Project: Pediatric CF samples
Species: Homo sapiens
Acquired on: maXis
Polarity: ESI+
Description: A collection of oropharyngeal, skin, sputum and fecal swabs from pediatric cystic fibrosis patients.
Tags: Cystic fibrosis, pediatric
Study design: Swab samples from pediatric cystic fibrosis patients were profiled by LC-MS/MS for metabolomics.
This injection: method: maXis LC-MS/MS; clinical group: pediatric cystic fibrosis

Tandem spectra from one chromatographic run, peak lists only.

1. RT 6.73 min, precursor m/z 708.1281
mass=80.049;height=66 mass=86.100;height=70 mass=118.087;height=80 mass=121.062;height=111 mass=124.074;height=60 mass=131.066;height=61 mass=133.082;height=435 mass=144.074;height=82 mass=149.055;height=60 mass=149.087;height=60 mass=163.075;height=101 mass=165.085;height=71 mass=177.109;height=460 mass=195.065;height=100 mass=195.114;height=62 mass=219.123;height=153 mass=221.135;height=92 mass=226.121;height=91 mass=231.061;height=69 mass=245.081;height=60 mass=247.204;height=157 mass=254.143;height=85 mass=255.165;height=77 mass=291.229;height=269 mass=311.698;height=84 mass=335.261;height=62 mass=337.099;height=392 mass=351.122;height=67 mass=365.136;height=999 mass=366.135;height=265 mass=368.185;height=67 mass=393.123;height=98 mass=397.118;height=98 mass=407.209;height=88 mass=495.272;height=71 mass=704.431;height=60

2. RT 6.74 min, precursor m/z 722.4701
mass=87.035;height=165 mass=89.060;height=215 mass=131.067;height=148 mass=133.082;height=588 mass=144.074;height=165 mass=165.088;height=134 mass=166.085;height=157 mass=175.092;height=173 mass=177.110;height=999 mass=192.121;height=111 mass=209.120;height=111 mass=221.135;height=440 mass=239.145;height=124 mass=247.201;height=231 mass=265.158;height=185 mass=267.176;height=124 mass=273.217;height=117 mass=283.170;height=240 mass=291.228;height=236 mass=292.231;height=132 mass=293.251;height=132 mass=309.193;height=128 mass=337.106;height=386 mass=351.120;height=205 mass=353.210;height=239 mass=360.193;height=111 mass=407.139;height=211 mass=407.203;height=227 mass=409.121;height=673 mass=482.205;height=182 mass=495.263;height=130 mass=516.821;height=128 mass=542.251;height=134 mass=712.964;height=134 mass=713.415;height=131 mass=722.460;height=126

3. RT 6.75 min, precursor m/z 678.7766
mass=89.054;height=63 mass=102.062;height=39 mass=121.059;height=34 mass=133.081;height=183 mass=177.109;height=222 mass=221.135;height=44 mass=247.202;height=63 mass=265.160;height=31 mass=291.232;height=87 mass=337.102;height=427 mass=338.107;height=90 mass=351.119;height=95 mass=352.122;height=50 mass=365.134;height=999 mass=366.138;height=185

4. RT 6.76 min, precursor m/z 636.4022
mass=89.055;height=173 mass=117.087;height=131 mass=121.062;height=90 mass=131.067;height=125 mass=133.082;height=999 mass=144.072;height=69 mass=147.079;height=86 mass=155.097;height=77 mass=157.083;height=79 mass=165.089;height=206 mass=166.085;height=139 mass=175.095;height=161 mass=177.109;height=610 mass=178.111;height=77 mass=193.119;height=76 mass=210.115;height=134 mass=221.134;height=194 mass=232.124;height=88 mass=247.204;height=371 mass=248.201;height=73 mass=265.160;height=93 mass=283.174;height=200 mass=289.189;height=88 mass=291.229;height=544 mass=292.234;height=80 mass=309.186;height=110 mass=311.703;height=81 mass=319.220;height=285 mass=320.223;height=94 mass=325.189;height=74 mass=335.258;height=110 mass=337.100;height=139 mass=365.130;height=123 mass=407.205;height=129 mass=451.234;height=93 mass=495.256;height=93

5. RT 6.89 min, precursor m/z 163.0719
mass=77.034;height=369 mass=77.057;height=45 mass=78.030;height=51 mass=105.029;height=999 mass=105.057;height=44 mass=106.032;height=144 mass=121.044;height=36

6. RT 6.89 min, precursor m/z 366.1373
mass=92.053;height=102 mass=95.081;height=88 mass=105.029;height=999 mass=105.063;height=91 mass=106.032;height=153 mass=125.092;height=99 mass=149.018;height=115 mass=149.101;height=103 mass=154.997;height=128 mass=163.073;height=228 mass=164.072;height=115 mass=179.058;height=125 mass=197.013;height=134 mass=199.017;height=80 mass=207.086;height=123 mass=257.124;height=81 mass=331.210;height=71 mass=337.216;height=85 mass=359.254;height=93 mass=366.137;height=767

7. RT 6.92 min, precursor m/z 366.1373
mass=62.094;height=123 mass=103.047;height=167 mass=105.028;height=899 mass=106.035;height=184 mass=127.006;height=178 mass=138.126;height=194 mass=164.076;height=171 mass=165.038;height=184 mass=165.081;height=159 mass=169.057;height=169 mass=180.991;height=192 mass=191.136;height=171 mass=196.984;height=186 mass=213.114;height=146 mass=217.024;height=169 mass=217.195;height=159 mass=219.051;height=180 mass=225.095;height=194 mass=230.991;height=136 mass=275.073;height=142 mass=277.183;height=130 mass=279.115;height=174 mass=283.241;height=211 mass=306.141;height=125 mass=313.084;height=146 mass=329.114;height=134 mass=351.238;height=184 mass=362.891;height=150 mass=364.350;height=134 mass=366.139;height=999

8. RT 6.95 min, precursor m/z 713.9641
mass=89.054;height=217 mass=117.086;height=91 mass=121.059;height=103 mass=131.066;height=83 mass=133.083;height=999 mass=134.085;height=77 mass=165.086;height=197 mass=166.088;height=97 mass=175.096;height=171 mass=177.109;height=776 mass=191.104;height=132 mass=211.130;height=81 mass=219.119;height=148 mass=221.136;height=234 mass=235.132;height=78 mass=247.203;height=335 mass=253.139;height=92 mass=255.159;height=131 mass=265.162;height=189 mass=273.223;height=137 mass=291.228;height=712 mass=292.235;height=77 mass=309.185;height=113 mass=327.199;height=119 mass=335.257;height=204 mass=353.209;height=85 mass=365.132;height=227 mass=371.160;height=197 mass=372.164;height=84 mass=397.238;height=87 mass=680.399;height=231 mass=680.899;height=277 mass=691.899;height=77 mass=710.922;height=110 mass=711.437;height=99 mass=712.421;height=86

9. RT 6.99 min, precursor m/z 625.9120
mass=89.056;height=137 mass=117.087;height=57 mass=121.059;height=119 mass=131.066;height=175 mass=133.082;height=999 mass=147.076;height=73 mass=163.106;height=76 mass=165.087;height=271 mass=175.095;height=116 mass=177.109;height=680 mass=178.113;height=67 mass=191.103;height=84 mass=193.119;height=103 mass=209.114;height=108 mass=219.119;height=89 mass=221.137;height=174 mass=247.202;height=433 mass=248.206;height=70 mass=255.152;height=71 mass=265.162;height=78 mass=273.221;height=80 mass=283.175;height=91 mass=291.229;height=684 mass=292.231;height=195 mass=317.245;height=87 mass=327.202;height=55 mass=335.257;height=113 mass=359.208;height=65 mass=371.225;height=57 mass=397.239;height=51 mass=407.206;height=64 mass=451.231;height=83 mass=495.258;height=50 mass=592.345;height=133 mass=592.852;height=59 mass=593.347;height=77

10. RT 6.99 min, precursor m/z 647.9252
mass=87.039;height=105 mass=89.055;height=213 mass=117.088;height=50 mass=121.061;height=100 mass=131.065;height=138 mass=133.082;height=981 mass=149.093;height=59 mass=165.089;height=166 mass=167.100;height=53 mass=175.092;height=102 mass=177.109;height=544 mass=178.115;height=81 mass=191.100;height=117 mass=193.120;height=91 mass=199.125;height=79 mass=209.113;height=137 mass=219.121;height=76 mass=221.134;height=209 mass=247.205;height=283 mass=265.164;height=83 mass=273.219;height=71 mass=283.175;height=123 mass=291.230;height=649 mass=292.231;height=78 mass=309.186;height=83 mass=317.242;height=67 mass=327.198;height=102 mass=335.255;height=104 mass=337.102;height=999 mass=338.105;height=67 mass=495.255;height=58 mass=614.356;height=304 mass=614.867;height=96 mass=625.338;height=53 mass=625.842;height=63 mass=644.496;height=59

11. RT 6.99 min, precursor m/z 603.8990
mass=87.040;height=65 mass=89.054;height=284 mass=117.088;height=73 mass=121.062;height=174 mass=131.066;height=75 mass=133.082;height=999 mass=134.084;height=62 mass=147.075;height=107 mass=155.094;height=99 mass=165.087;height=247 mass=167.103;height=65 mass=175.093;height=214 mass=177.108;height=744 mass=178.112;height=70 mass=191.100;height=96 mass=199.122;height=110 mass=209.113;height=115 mass=219.120;height=80 mass=221.135;height=309 mass=239.146;height=74 mass=247.202;height=572 mass=248.206;height=152 mass=261.106;height=318 mass=273.220;height=116 mass=283.172;height=186 mass=291.229;height=925 mass=292.234;height=195 mass=309.188;height=63 mass=317.247;height=62 mass=335.257;height=137 mass=337.101;height=87 mass=365.134;height=429 mass=366.137;height=74 mass=407.200;height=85 mass=451.227;height=97 mass=570.340;height=81

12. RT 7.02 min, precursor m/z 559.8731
mass=89.054;height=205 mass=121.060;height=250 mass=131.065;height=218 mass=133.081;height=999 mass=134.086;height=80 mass=135.075;height=63 mass=147.078;height=265 mass=155.099;height=84 mass=165.087;height=209 mass=166.089;height=84 mass=175.093;height=136 mass=177.109;height=793 mass=178.113;height=91 mass=191.105;height=74 mass=193.116;height=59 mass=209.114;height=106 mass=219.119;height=146 mass=221.133;height=173 mass=227.124;height=57 mass=235.127;height=67 mass=239.145;height=61 mass=247.203;height=759 mass=248.209;height=120 mass=261.220;height=73 mass=265.164;height=116 mass=273.220;height=87 mass=283.172;height=206 mass=291.229;height=716 mass=292.229;height=161 mass=309.194;height=78 mass=335.255;height=90 mass=397.240;height=77 mass=407.203;height=101 mass=451.235;height=81 mass=495.255;height=115 mass=526.802;height=82

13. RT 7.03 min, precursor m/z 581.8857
mass=87.040;height=81 mass=89.054;height=134 mass=117.087;height=154 mass=121.059;height=252 mass=131.067;height=119 mass=133.082;height=999 mass=134.085;height=75 mass=147.075;height=70 mass=149.058;height=57 mass=149.092;height=77 mass=163.069;height=111 mass=165.087;height=258 mass=175.091;height=65 mass=177.108;height=397 mass=178.116;height=80 mass=189.083;height=52 mass=193.111;height=54 mass=199.121;height=82 mass=209.115;height=146 mass=210.118;height=54 mass=211.129;height=67 mass=219.124;height=86 mass=221.137;height=211 mass=247.204;height=440 mass=248.205;height=60 mass=273.219;height=102 mass=283.170;height=99 mass=291.231;height=739 mass=292.229;height=139 mass=327.202;height=53 mass=336.262;height=64 mass=353.208;height=61 mass=407.201;height=73 mass=495.250;height=64 mass=548.319;height=91 mass=549.336;height=64

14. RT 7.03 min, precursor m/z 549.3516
mass=89.055;height=202 mass=105.029;height=154 mass=121.061;height=240 mass=122.064;height=50 mass=133.082;height=461 mass=134.084;height=56 mass=144.074;height=82 mass=147.076;height=144 mass=149.056;height=999 mass=149.093;height=56 mass=150.058;height=97 mass=163.072;height=499 mass=164.074;height=78 mass=165.087;height=195 mass=166.089;height=97 mass=175.096;height=62 mass=177.108;height=412 mass=193.083;height=241 mass=209.115;height=91 mass=219.117;height=65 mass=221.135;height=87 mass=247.203;height=443 mass=248.208;height=134 mass=265.161;height=68 mass=283.173;height=96 mass=291.229;height=378 mass=292.232;height=119 mass=351.143;height=108 mass=352.148;height=55 mass=363.172;height=58 mass=365.130;height=62 mass=407.201;height=170 mass=408.205;height=50 mass=451.228;height=172 mass=495.254;height=129 mass=547.383;height=60

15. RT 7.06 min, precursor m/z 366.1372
mass=105.030;height=758 mass=106.032;height=173 mass=107.035;height=152 mass=112.965;height=38 mass=147.075;height=35 mass=147.111;height=62 mass=159.039;height=32 mass=161.099;height=50 mass=172.126;height=33 mass=180.001;height=35 mass=182.990;height=35 mass=201.006;height=44 mass=202.004;height=31 mass=211.072;height=31 mass=215.019;height=33 mass=216.043;height=56 mass=217.012;height=34 mass=217.029;height=54 mass=219.013;height=46 mass=223.110;height=49 mass=235.138;height=29 mass=237.030;height=46 mass=243.097;height=191 mass=244.096;height=55 mass=255.049;height=29 mass=259.045;height=45 mass=293.056;height=40 mass=296.090;height=42 mass=361.058;height=32 mass=366.137;height=999

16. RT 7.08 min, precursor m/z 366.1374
mass=105.029;height=915 mass=105.063;height=64 mass=106.030;height=90 mass=107.033;height=35 mass=163.071;height=199 mass=164.980;height=38 mass=165.084;height=30 mass=170.861;height=30 mass=180.004;height=44 mass=180.990;height=34 mass=185.110;height=37 mass=187.146;height=32 mass=200.022;height=61 mass=201.998;height=35 mass=215.018;height=64 mass=217.023;height=61 mass=219.016;height=91 mass=235.022;height=36 mass=241.036;height=42 mass=243.097;height=189 mass=244.102;height=46 mass=360.008;height=29 mass=364.044;height=36 mass=366.138;height=999

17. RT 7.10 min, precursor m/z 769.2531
mass=163.071;height=36 mass=323.080;height=46 mass=365.136;height=119 mass=366.140;height=32 mass=399.112;height=116 mass=427.105;height=999 mass=428.108;height=208 mass=445.115;height=323 mass=446.121;height=78

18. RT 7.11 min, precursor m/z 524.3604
mass=105.029;height=269 mass=133.083;height=38 mass=163.072;height=652 mass=164.076;height=82 mass=293.118;height=126 mass=294.118;height=37 mass=354.137;height=744 mass=355.139;height=172 mass=365.122;height=50 mass=383.132;height=98 mass=384.133;height=34 mass=487.159;height=999 mass=488.161;height=411 mass=489.158;height=214 mass=490.161;height=52

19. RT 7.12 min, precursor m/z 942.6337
mass=87.038;height=67 mass=117.087;height=67 mass=131.063;height=84 mass=133.082;height=450 mass=147.075;height=98 mass=163.068;height=67 mass=165.087;height=95 mass=165.121;height=44 mass=167.106;height=48 mass=175.090;height=102 mass=177.110;height=155 mass=195.122;height=44 mass=206.142;height=45 mass=207.131;height=51 mass=221.135;height=52 mass=237.132;height=44 mass=247.201;height=257 mass=265.162;height=45 mass=273.214;height=112 mass=283.174;height=47 mass=291.230;height=243 mass=292.233;height=55 mass=299.182;height=54 mass=309.186;height=83 mass=335.259;height=122 mass=351.201;height=71 mass=353.214;height=89 mass=365.130;height=123 mass=397.242;height=52 mass=518.793;height=49 mass=563.344;height=54 mass=665.428;height=63 mass=705.788;height=69 mass=925.601;height=193 mass=926.609;height=139 mass=942.635;height=999

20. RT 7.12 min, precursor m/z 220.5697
mass=77.033;height=36 mass=81.015;height=51 mass=105.028;height=999 mass=106.032;height=161 mass=117.001;height=34 mass=151.026;height=35 mass=160.989;height=117 mass=161.988;height=52 mass=164.062;height=32 mass=165.024;height=37 mass=165.991;height=63 mass=171.864;height=33 mass=178.997;height=227 mass=179.037;height=32 mass=183.998;height=44 mass=191.050;height=41 mass=197.008;height=442 mass=198.023;height=36 mass=199.003;height=32 mass=202.009;height=174 mass=211.021;height=67 mass=215.020;height=995 mass=216.023;height=55 mass=217.019;height=55

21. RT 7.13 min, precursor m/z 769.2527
mass=163.070;height=35 mass=323.081;height=42 mass=365.134;height=125 mass=366.140;height=42 mass=381.097;height=57 mass=399.110;height=84 mass=427.104;height=999 mass=428.110;height=216 mass=429.111;height=49 mass=445.115;height=394 mass=446.122;height=75 mass=767.524;height=39

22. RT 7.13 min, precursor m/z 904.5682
mass=87.042;height=21 mass=89.055;height=40 mass=109.064;height=27 mass=121.058;height=33 mass=133.082;height=38 mass=134.087;height=28 mass=147.112;height=39 mass=176.097;height=24 mass=177.118;height=22 mass=221.135;height=22 mass=222.875;height=36 mass=239.113;height=27 mass=291.229;height=35 mass=354.115;height=24 mass=365.128;height=27 mass=366.141;height=39 mass=378.159;height=26 mass=380.176;height=32 mass=431.183;height=23 mass=453.251;height=23 mass=479.070;height=21 mass=481.203;height=34 mass=510.377;height=26 mass=513.235;height=25 mass=561.338;height=30 mass=562.177;height=25 mass=620.240;height=28 mass=632.267;height=27 mass=655.304;height=23 mass=662.260;height=26 mass=684.341;height=24 mass=692.349;height=26 mass=900.618;height=65 mass=901.571;height=37 mass=902.416;height=23 mass=904.568;height=999

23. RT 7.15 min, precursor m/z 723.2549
mass=365.135;height=41 mass=381.108;height=999 mass=382.110;height=210 mass=383.108;height=120

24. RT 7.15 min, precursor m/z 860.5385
mass=97.099;height=16 mass=133.082;height=20 mass=135.079;height=16 mass=143.070;height=19 mass=163.072;height=42 mass=165.090;height=17 mass=175.037;height=15 mass=175.093;height=19 mass=177.109;height=29 mass=219.169;height=16 mass=221.113;height=20 mass=247.203;height=23 mass=309.181;height=24 mass=365.136;height=27 mass=366.139;height=47 mass=385.676;height=21 mass=399.185;height=16 mass=433.135;height=17 mass=449.703;height=16 mass=458.185;height=19 mass=468.395;height=15 mass=489.092;height=20 mass=517.250;height=37 mass=517.380;height=23 mass=519.183;height=25 mass=581.768;height=23 mass=599.064;height=17 mass=675.389;height=17 mass=678.109;height=17 mass=687.924;height=15 mass=840.573;height=18 mass=856.504;height=21 mass=856.597;height=19 mass=857.578;height=36 mass=858.563;height=18 mass=860.544;height=999

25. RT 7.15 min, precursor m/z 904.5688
mass=89.056;height=50 mass=127.140;height=39 mass=133.082;height=62 mass=136.051;height=38 mass=136.072;height=37 mass=145.102;height=39 mass=189.111;height=38 mass=193.121;height=52 mass=197.117;height=34 mass=249.113;height=45 mass=278.224;height=43 mass=291.228;height=39 mass=293.221;height=39 mass=332.167;height=53 mass=351.157;height=35 mass=364.696;height=44 mass=365.136;height=84 mass=373.225;height=34 mass=384.302;height=36 mass=399.249;height=57 mass=423.680;height=41 mass=455.241;height=34 mass=463.740;height=40 mass=482.707;height=39 mass=523.261;height=35 mass=561.021;height=33 mass=562.337;height=37 mass=578.320;height=40 mass=594.799;height=36 mass=599.739;height=37 mass=632.259;height=49 mass=633.269;height=34 mass=684.313;height=59 mass=811.411;height=38 mass=901.644;height=39 mass=904.565;height=999

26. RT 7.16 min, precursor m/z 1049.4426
mass=337.934;height=30 mass=365.134;height=132 mass=456.228;height=31 mass=687.100;height=35 mass=705.326;height=381 mass=705.421;height=41 mass=706.333;height=224 mass=707.291;height=999 mass=707.409;height=43 mass=707.456;height=33 mass=707.587;height=48 mass=707.872;height=32 mass=708.294;height=360 mass=709.297;height=115 mass=709.372;height=30 mass=723.344;height=154 mass=724.351;height=98 mass=725.306;height=160 mass=726.292;height=41 mass=726.334;height=33 mass=727.314;height=62 mass=847.495;height=33

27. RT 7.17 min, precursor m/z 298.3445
mass=105.031;height=68 mass=112.044;height=79 mass=123.113;height=74 mass=129.069;height=46 mass=156.176;height=70 mass=158.188;height=364 mass=159.187;height=81 mass=159.208;height=102 mass=161.130;height=68 mass=173.046;height=64 mass=186.219;height=308 mass=199.043;height=138 mass=247.088;height=84 mass=285.058;height=46 mass=298.342;height=999

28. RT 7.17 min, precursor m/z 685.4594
mass=89.055;height=117 mass=133.082;height=502 mass=163.077;height=146 mass=175.097;height=84 mass=177.108;height=627 mass=178.112;height=123 mass=179.107;height=81 mass=221.132;height=189 mass=235.135;height=105 mass=261.219;height=210 mass=265.159;height=70 mass=282.181;height=73 mass=283.170;height=76 mass=301.102;height=87 mass=305.244;height=426 mass=327.199;height=80 mass=337.747;height=74 mass=339.109;height=84 mass=341.262;height=559 mass=342.275;height=133 mass=343.218;height=190 mass=343.268;height=77 mass=344.319;height=89 mass=347.205;height=81 mass=362.127;height=436 mass=365.134;height=314 mass=366.130;height=310 mass=367.135;height=80 mass=381.214;height=76 mass=385.175;height=93 mass=422.667;height=75 mass=503.324;height=88 mass=671.484;height=87 mass=683.348;height=161 mass=683.433;height=999 mass=685.463;height=215

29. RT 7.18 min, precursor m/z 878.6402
mass=89.053;height=93 mass=117.085;height=138 mass=131.064;height=61 mass=133.081;height=622 mass=143.082;height=60 mass=163.148;height=60 mass=177.111;height=349 mass=178.110;height=112 mass=221.134;height=154 mass=227.238;height=114 mass=237.150;height=53 mass=267.178;height=60 mass=271.265;height=68 mass=307.173;height=66 mass=315.289;height=148 mass=353.219;height=73 mass=355.221;height=85 mass=365.135;height=149 mass=397.238;height=60 mass=415.264;height=58 mass=432.271;height=54 mass=441.269;height=55 mass=448.760;height=52 mass=541.357;height=56 mass=559.817;height=67 mass=582.225;height=52 mass=679.407;height=83 mass=680.415;height=54 mass=859.601;height=55 mass=861.627;height=188 mass=862.614;height=86 mass=863.613;height=55 mass=875.510;height=165 mass=876.527;height=172 mass=876.622;height=106 mass=878.633;height=999

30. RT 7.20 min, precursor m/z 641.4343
mass=89.053;height=195 mass=131.070;height=99 mass=133.083;height=619 mass=163.072;height=236 mass=175.092;height=168 mass=177.110;height=638 mass=178.118;height=138 mass=189.097;height=93 mass=207.098;height=108 mass=210.115;height=160 mass=213.220;height=110 mass=221.137;height=237 mass=239.148;height=122 mass=261.216;height=459 mass=262.222;height=106 mass=283.175;height=164 mass=301.213;height=167 mass=303.224;height=236 mass=305.248;height=430 mass=343.187;height=105 mass=343.224;height=215 mass=344.229;height=215 mass=349.269;height=198 mass=365.131;height=675 mass=366.131;height=268 mass=371.225;height=114 mass=397.241;height=118 mass=407.208;height=100 mass=447.333;height=97 mass=461.366;height=98 mass=495.273;height=130 mass=627.469;height=202 mass=639.289;height=126 mass=639.347;height=167 mass=639.406;height=999 mass=639.885;height=143
